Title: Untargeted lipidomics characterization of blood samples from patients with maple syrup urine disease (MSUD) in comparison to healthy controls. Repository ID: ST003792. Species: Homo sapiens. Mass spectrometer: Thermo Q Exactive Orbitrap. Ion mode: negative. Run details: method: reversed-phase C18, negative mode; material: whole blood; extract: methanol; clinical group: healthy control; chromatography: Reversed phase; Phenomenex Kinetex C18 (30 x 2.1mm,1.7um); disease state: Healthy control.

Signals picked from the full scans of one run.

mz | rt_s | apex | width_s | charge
325.3113 | 271 | 1.7e4 | 11 | -
131.0336 | 271 | 1.5e4 | 3 | -
426.1363 | 271 | 2.3e4 | 36 | -
199.0065 | 271 | 2.0e4 | 16 | -
237.0817 | 271 | 1.7e4 | 4 | -
243.8993 | 272 | 1.1e5 | 40 | -
370.1309 | 272 | 2.4e4 | 32 | -
792.5767 | 272 | 1.5e4 | 5 | -
1305.9537 | 272 | 3.2e4 | 19 | -
399.1555 | 272 | 2.8e4 | 38 | -
468.2892 | 272 | 2.0e4 | 6 | -
340.3305 | 272 | 1.5e4 | 4 | -
1405.9482 | 273 | 3.7e4 | 10 | -
422.2067 | 273 | 2.0e4 | 20 | -
303.1452 | 273 | 1.9e4 | 20 | -
343.1761 | 273 | 1.5e4 | 5 | -
567.0066 | 273 | 6.0e4 | 36 | -
394.1752 | 273 | 2.7e4 | 32 | -
681.5316 | 273 | 2.2e4 | 12 | -
303.1088 | 273 | 1.9e4 | 6 | -
437.1775 | 273 | 1.7e4 | 8 | -
485.3487 | 273 | 1.7e4 | 4 | -
397.1598 | 274 | 6.3e4 | 45 | -
245.8947 | 274 | 4.7e4 | 41 | -
645.3272 | 274 | 2.4e4 | 14 | -
313.1298 | 274 | 2.0e4 | 18 | -
483.1521 | 274 | 1.9e4 | 20 | -
243.9531 | 274 | 1.9e4 | 7 | -
248.0801 | 274 | 1.8e4 | 10 | -
373.1871 | 274 | 1.8e4 | 16 | -
363.2523 | 274 | 1.8e4 | 21 | -
312.2991 | 274 | 1.6e4 | 9 | -
387.2029 | 274 | 1.5e4 | 7 | -
229.1807 | 274 | 1.5e4 | 3 | -
155.1067 | 274 | 1.4e4 | 4 | -
357.0598 | 274 | 8.7e4 | 55 | -
299.1869 | 274 | 1.6e4 | 8 | -
481.3019 | 275 | 1.6e4 | 5 | -
519.1496 | 275 | 2.1e4 | 5 | -
214.1526 | 275 | 2.0e4 | 19 | -
845.6099 | 275 | 1.7e4 | 9 | -
191.9832 | 275 | 1.5e4 | 7 | -
179.0554 | 275 | 1.3e4 | 3 | -
393.1722 | 276 | 1.2e5 | 50 | -
407.1876 | 276 | 1.2e5 | 40 | 1
424.1778 | 276 | 7.8e4 | 44 | -
355.1120 | 276 | 4.3e4 | 43 | -
382.1308 | 276 | 4.0e4 | 44 | -
673.3583 | 276 | 2.7e4 | 27 | -
384.0787 | 276 | 2.3e4 | 22 | -
423.1620 | 276 | 2.2e4 | 9 | -
746.9869 | 276 | 1.8e4 | 14 | -
131.0337 | 276 | 1.7e4 | 4 | -
200.0923 | 276 | 1.7e4 | 6 | -
327.2332 | 276 | 1.6e4 | 4 | -
233.1030 | 276 | 1.6e4 | 13 | -
239.2017 | 276 | 1.6e4 | 7 | -
350.1260 | 276 | 1.5e4 | 6 | -
271.1553 | 276 | 1.5e4 | 3 | -
282.1713 | 276 | 1.5e4 | 12 | -
185.0271 | 276 | 1.5e4 | 4 | -
396.1464 | 277 | 1.3e5 | 44 | -
383.1436 | 277 | 1.2e5 | 45 | -
371.2443 | 277 | 2.7e4 | 20 | -
229.0716 | 277 | 2.2e4 | 43 | -
347.1350 | 277 | 2.1e4 | 5 | -
339.1831 | 277 | 1.9e4 | 5 | -
253.1446 | 277 | 1.8e4 | 16 | -
165.1024 | 277 | 1.7e4 | 8 | -
1305.9547 | 277 | 1.7e4 | 8 | -
450.2968 | 277 | 1.6e4 | 7 | -
283.2514 | 277 | 1.6e4 | 8 | -
421.2033 | 277 | 7.9e4 | 46 | -
593.1230 | 277 | 1.8e4 | 6 | -
245.0667 | 277 | 1.6e4 | 4 | -
737.5383 | 278 | 2.2e4 | 4 | -
361.2785 | 278 | 1.7e4 | 9 | -
846.6801 | 278 | 1.6e4 | 7 | -
303.1086 | 278 | 1.3e4 | 3 | -
459.2260 | 278 | 1.9e4 | 6 | -
341.1460 | 278 | 1.5e4 | 11 | -
300.1528 | 278 | 1.5e4 | 4 | -
285.1710 | 278 | 1.5e4 | 5 | -
613.3962 | 279 | 2.0e4 | 26 | -
324.1723 | 279 | 1.8e4 | 4 | -
195.1021 | 279 | 1.5e4 | 11 | -
481.3023 | 279 | 1.5e4 | 4 | -
201.1491 | 279 | 1.4e4 | 2 | -
313.1918 | 279 | 2.4e4 | 24 | -
225.0250 | 279 | 1.9e4 | 17 | -
709.4294 | 279 | 1.8e4 | 5 | -
357.1089 | 279 | 1.4e4 | 5 | -
158.1257 | 279 | 1.4e4 | 3 | -
557.3340 | 279 | 1.4e4 | 5 | -
299.1140 | 280 | 1.7e4 | 8 | -
536.4076 | 280 | 1.7e4 | 3 | -
329.1973 | 280 | 1.6e4 | 5 | -
195.1498 | 280 | 1.4e4 | 8 | -
143.8674 | 280 | 1.4e4 | 5 | -
261.0618 | 280 | 2.0e4 | 12 | -
731.0138 | 280 | 1.8e4 | 4 | -
247.1188 | 280 | 1.7e4 | 9 | -
371.1244 | 281 | 4.1e4 | 45 | -
347.1353 | 281 | 1.6e4 | 6 | -
190.8586 | 281 | 1.4e4 | 3 | -
651.5212 | 281 | 1.3e4 | 3 | -
321.0830 | 281 | 1.9e5 | 39 | 1
286.9692 | 281 | 1.8e4 | 13 | -
404.1050 | 281 | 1.7e4 | 2 | -
168.0328 | 281 | 1.6e4 | 4 | -
184.9266 | 281 | 1.5e4 | 4 | -
299.2231 | 281 | 1.3e4 | 3 | -
381.1043 | 282 | 3.9e4 | 40 | -
243.9532 | 282 | 2.2e4 | 9 | -
271.1556 | 282 | 1.3e4 | 6 | -
219.9773 | 282 | 4.3e4 | 8 | -
401.1306 | 282 | 3.4e4 | 5 | -
247.0137 | 282 | 2.6e4 | 5 | -
203.9995 | 282 | 2.2e4 | 18 | -
171.0142 | 282 | 1.7e4 | 3 | -
200.0924 | 282 | 1.6e4 | 3 | -
275.0548 | 282 | 1.4e4 | 4 | -
215.0326 | 282 | 1.4e4 | 4 | -
397.2450 | 282 | 1.4e4 | 5 | -
186.8864 | 282 | 1.2e4 | 2 | -
146.9649 | 283 | 1.5e5 | 5 | -
192.9580 | 283 | 1.0e5 | 5 | -
146.9820 | 283 | 2.1e4 | 5 | -
195.9326 | 283 | 1.8e4 | 4 | -
237.9504 | 283 | 1.6e4 | 6 | -
341.1093 | 283 | 7.9e4 | 11 | -
202.9870 | 283 | 4.0e4 | 4 | -
194.9551 | 283 | 3.4e4 | 5 | -
271.9408 | 283 | 2.1e4 | 4 | -
419.2402 | 283 | 1.9e4 | 4 | -
240.9691 | 283 | 1.8e4 | 7 | -
470.2619 | 283 | 1.6e4 | 4 | -
303.1090 | 283 | 1.2e4 | 6 | -
299.0067 | 284 | 1.6e5 | 4 | 1
236.9923 | 284 | 1.0e5 | 4 | 1
365.0322 | 284 | 6.3e4 | 3 | 1
238.9688 | 284 | 5.9e4 | 4 | -
220.9958 | 284 | 4.8e4 | 4 | -
463.0128 | 284 | 4.1e4 | 2 | -
280.9788 | 284 | 4.0e4 | 3 | -
317.9767 | 284 | 3.5e4 | 3 | -
362.9824 | 284 | 3.5e4 | 4 | -
318.9745 | 284 | 3.3e4 | 3 | -
359.0155 | 284 | 3.2e4 | 3 | -
174.0012 | 284 | 3.0e4 | 4 | -
211.0584 | 284 | 2.8e4 | 6 | -
187.0094 | 284 | 2.6e4 | 4 | -
475.1751 | 284 | 2.4e4 | 4 | -
198.9751 | 284 | 2.4e4 | 3 | -
157.0348 | 284 | 2.3e4 | 4 | -
400.9986 | 284 | 2.3e4 | 2 | -
447.0357 | 284 | 2.2e4 | 2 | -
376.9881 | 284 | 1.9e4 | 3 | -
403.0862 | 284 | 1.9e4 | 5 | -
489.1909 | 284 | 1.8e4 | 4 | -
191.9833 | 284 | 1.8e4 | 4 | -
192.9944 | 284 | 1.7e4 | 4 | -
356.9651 | 284 | 1.7e4 | 2 | -
399.9801 | 284 | 1.7e4 | 2 | -
392.9658 | 284 | 1.6e4 | 2 | -
258.9847 | 284 | 1.6e4 | 3 | -
274.9623 | 284 | 1.5e4 | 3 | -
343.0377 | 284 | 1.5e4 | 2 | -
366.1661 | 284 | 1.4e4 | 2 | -
144.0268 | 284 | 1.3e4 | 2 | -
248.9738 | 284 | 1.1e4 | 4 | -
728.5606 | 284 | 9.7e3 | 7 | -
283.0290 | 284 | 1.7e5 | 3 | 1
316.9793 | 284 | 9.6e4 | 3 | -
381.0099 | 284 | 8.4e4 | 3 | -
143.9904 | 284 | 7.4e4 | 4 | -
398.9825 | 284 | 5.5e4 | 3 | -
381.0468 | 284 | 1.2e4 | 2 | -
470.0331 | 284 | 1.0e4 | 5 | -
171.0267 | 284 | 6.8e4 | 5 | -
400.9776 | 284 | 2.2e4 | 2 | -
318.9950 | 284 | 2.0e4 | 2 | -
343.1403 | 284 | 9.1e3 | 3 | -
223.0200 | 285 | 2.8e5 | 4 | 1
305.0237 | 285 | 2.4e5 | 4 | 1
387.0267 | 285 | 1.6e5 | 31 | -
348.0012 | 285 | 5.2e4 | 5 | -
305.0600 | 285 | 4.8e4 | 3 | -
137.0264 | 285 | 4.6e4 | 5 | -
345.0162 | 285 | 4.4e4 | 3 | -
263.0130 | 285 | 3.3e4 | 3 | -
325.0172 | 285 | 3.2e4 | 2 | -
172.9572 | 285 | 2.9e4 | 2 | -
480.9858 | 285 | 2.7e4 | 2 | -
127.0001 | 285 | 2.7e4 | 4 | -
387.0630 | 285 | 2.7e4 | 2 | -
154.9464 | 285 | 2.4e4 | 4 | -
161.0097 | 285 | 2.4e4 | 2 | -
407.0205 | 285 | 2.3e4 | 2 | -
291.0080 | 285 | 2.0e4 | 2 | -
